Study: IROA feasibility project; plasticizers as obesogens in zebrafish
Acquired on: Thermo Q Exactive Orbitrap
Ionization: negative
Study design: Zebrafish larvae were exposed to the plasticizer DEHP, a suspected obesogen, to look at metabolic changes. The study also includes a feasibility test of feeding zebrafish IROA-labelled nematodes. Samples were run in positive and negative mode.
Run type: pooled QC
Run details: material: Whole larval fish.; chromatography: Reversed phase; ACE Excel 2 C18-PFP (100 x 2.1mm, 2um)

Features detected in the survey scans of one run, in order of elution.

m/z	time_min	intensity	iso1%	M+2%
423.133	12.12	1.5e4	-	-
431.220	12.13	1.8e4	33	37
395.243	12.13	5.0e4	27	-
169.124	12.16	4.0e4	7	-
377.159	12.17	6.4e4	18	-
112.989	12.18	6.7e4	-	-
92.007	12.20	7.6e4	-	-
307.156	12.22	3.9e4	22	-
480.955	12.22	2.2e4	8	-
346.974	12.22	5.2e4	6	-
243.196	12.23	5.9e4	19	-
93.008	12.24	3.2e4	-	-
92.025	12.26	6.1e4	9	-
435.296	12.26	3.4e4	22	-
287.222	12.28	3.0e4	22	-
93.008	12.30	3.4e4	-	-
355.177	12.31	2.2e4	27	-
92.025	12.33	5.8e4	-	-
343.213	12.33	3.0e4	24	-
209.154	12.33	1.7e4	12	-
435.296	12.34	1.3e5	25	3
90.981	12.34	1.5e4	-	-
85.004	12.34	8.3e4	-	-
425.266	12.34	3.7e4	25	35
93.008	12.35	3.6e4	-	-
307.156	12.35	2.6e4	21	-
601.322	12.35	1.6e4	-	-
309.170	12.37	1.1e5	22	-
85.004	12.41	8.9e4	-	-
112.955	12.41	1.9e4	-	-
112.989	12.41	5.7e4	-	-
92.025	12.42	6.0e4	-	-
277.180	12.42	5.8e4	20	-
287.222	12.42	3.8e4	12	-
113.017	12.43	1.9e4	-	-
313.239	12.44	1.7e4	-	-
231.931	12.47	2.3e4	-	-
271.191	12.50	4.9e4	19	-
96.960	12.50	3.9e4	-	-
377.159	12.50	2.9e4	22	-
92.007	12.51	7.9e4	-	-
112.998	12.52	6.6e4	-	-
333.134	12.52	4.9e4	17	-
315.254	12.52	2.8e4	23	-
297.152	12.53	4.9e4	22	-
93.008	12.53	3.5e4	-	-
420.249	12.54	5.2e4	26	-
307.115	12.61	1.0e5	15	-
324.106	12.61	4.8e4	16	-
195.139	12.61	4.6e4	14	-
375.102	12.61	1.9e4	-	-
92.025	12.62	4.9e4	-	-
197.963	12.63	7.0e4	-	-
207.139	12.64	2.1e4	-	-
301.097	12.65	2.8e4	11	-
171.139	12.65	8.2e4	12	-
256.117	12.65	2.0e4	-	-
317.070	12.66	1.6e4	-	-
215.165	12.67	1.6e4	-	-
85.004	12.68	8.0e4	-	-
379.175	12.68	2.4e4	24	-
333.169	12.68	1.9e4	13	-
102.949	12.69	2.7e4	-	-
297.152	12.70	4.9e4	20	-
112.998	12.71	6.3e4	-	-
315.254	12.71	1.3e5	21	-
92.025	12.71	5.7e4	-	-
197.118	12.71	1.7e4	-	-
92.007	12.72	8.1e4	-	-
195.139	12.72	1.7e4	-	-
90.999	12.73	2.6e4	-	-
205.123	12.73	2.1e4	-	-
383.145	12.76	1.8e4	-	-
85.004	12.76	9.7e4	-	-
429.151	12.76	7.2e4	20	-
351.133	12.76	5.5e4	22	32
329.153	12.76	4.9e4	21	32
378.155	12.76	4.3e4	23	-
93.008	12.76	3.7e4	-	-
497.139	12.76	3.1e4	-	-
193.160	12.76	2.7e4	-	-
423.133	12.76	1.6e4	-	-
565.126	12.77	1.8e4	-	-
257.211	12.78	1.5e4	-	-
321.174	12.78	2.4e4	-	-
227.071	12.78	1.5e4	-	-
112.989	12.79	6.1e4	-	-
349.055	12.79	4.6e4	26	45
383.241	12.79	3.3e4	19	-
91.022	12.79	7.6e4	-	-
359.084	12.79	3.1e4	39	20
297.047	12.80	4.3e4	28	13
183.139	12.81	2.2e4	-	-
93.008	12.81	3.3e4	-	-
305.177	12.81	1.8e4	30	-
210.077	12.83	1.6e4	-	-
297.171	12.84	1.7e4	-	-
335.051	12.84	6.6e4	18	-
578.867	12.86	1.5e4	-	-
112.998	12.90	6.2e4	-	-
249.149	12.90	7.9e4	17	-
249.113	12.93	1.2e5	16	-
312.172	12.94	2.5e4	-	-
194.082	12.94	1.9e4	-	-
94.925	12.95	1.5e4	-	-
263.166	12.95	1.2e5	18	-
82.971	12.95	1.6e4	-	-
351.230	12.96	3.6e4	28	35
451.230	12.96	2.9e4	21	-
373.213	12.96	1.5e4	-	-
112.998	12.97	6.6e4	-	-
93.008	12.97	3.9e4	-	-
285.206	12.97	3.7e4	17	-
277.145	12.97	1.6e4	-	-
363.144	12.99	2.2e4	13	-
353.199	12.99	8.4e4	20	-
243.196	13.01	4.3e4	22	-
311.170	13.05	1.1e5	-	-
94.980	13.06	2.0e4	-	-
397.225	13.07	4.2e4	19	-
112.998	13.09	6.2e4	-	-
233.155	13.10	4.1e4	18	-
313.239	13.10	3.6e4	21	-
421.227	13.10	3.6e4	25	-
441.253	13.10	1.7e4	35	-
270.135	13.10	1.6e4	-	-
92.025	13.13	5.3e4	-	-
271.228	13.13	2.7e4	-	-
429.152	13.13	1.5e4	-	-
361.163	13.14	8.4e4	22	-
112.989	13.14	6.4e4	-	-
92.007	13.17	7.8e4	-	-
93.008	13.17	3.9e4	-	-
269.131	13.17	8.2e4	-	-
112.998	13.18	6.2e4	-	-
92.025	13.19	3.9e4	-	-
266.104	13.19	3.0e4	17	-
223.134	13.19	2.8e4	10	-
371.245	13.20	2.0e4	14	-
311.170	13.22	1.1e5	21	4
92.025	13.23	5.1e4	-	-
345.169	13.24	1.2e5	20	-
413.156	13.24	3.9e4	23	-
367.151	13.24	2.8e4	20	-
481.144	13.24	1.6e4	-	-
93.008	13.26	3.6e4	-	-
239.069	13.26	5.7e4	13	-
112.998	13.27	6.0e4	-	-
313.239	13.28	4.4e4	-	-
92.025	13.29	4.6e4	-	-
271.228	13.31	3.8e4	25	-
92.025	13.32	5.0e4	-	-
93.008	13.32	3.3e4	-	-
92.025	13.33	3.9e4	-	-
249.149	13.37	1.5e4	-	-
271.228	13.38	2.4e4	12	-
94.925	13.39	1.5e4	-	-
325.185	13.42	1.1e5	20	6
92.025	13.42	5.1e4	-	-
299.223	13.44	1.8e4	14	-
112.989	13.48	5.0e4	-	-
271.228	13.49	2.6e4	18	-
93.008	13.52	3.1e4	-	-
90.999	13.52	2.5e4	-	-
345.133	13.54	7.9e4	22	-
92.025	13.54	5.0e4	-	-
221.154	13.56	2.7e4	-	-
224.141	13.56	2.2e4	-	-
82.971	13.57	1.5e4	-	-
92.007	13.58	7.4e4	-	-
92.025	13.59	3.5e4	-	-
229.009	13.61	2.6e4	-	-
247.134	13.61	1.9e4	-	-
269.213	13.62	2.3e4	10	-
271.228	13.62	2.6e4	23	-
112.998	13.63	5.7e4	-	-
259.036	13.65	7.9e4	14	-
93.008	13.65	3.3e4	-	-
140.986	13.66	8.3e4	-	-
92.025	13.66	5.4e4	-	-
91.030	13.66	2.6e4	-	-
87.008	13.66	2.1e4	-	-
208.098	13.67	2.0e4	-	-
256.098	13.68	2.6e4	-	-
313.239	13.69	2.4e4	24	-
282.098	13.69	1.8e4	-	-
269.213	13.70	2.2e4	-	-
112.998	13.72	5.9e4	-	-
419.303	13.73	2.3e4	27	-
325.185	13.75	1.1e5	20	-
92.025	13.76	4.2e4	-	-
92.007	13.76	7.3e4	-	-
271.228	13.77	3.4e4	22	-
222.077	13.78	2.6e4	9	-
92.025	13.79	3.5e4	-	-
90.999	13.80	2.4e4	-	-
337.205	13.82	4.9e4	20	-
113.017	13.83	1.8e4	-	-
112.998	13.85	5.8e4	-	-
112.955	13.85	1.8e4	-	-
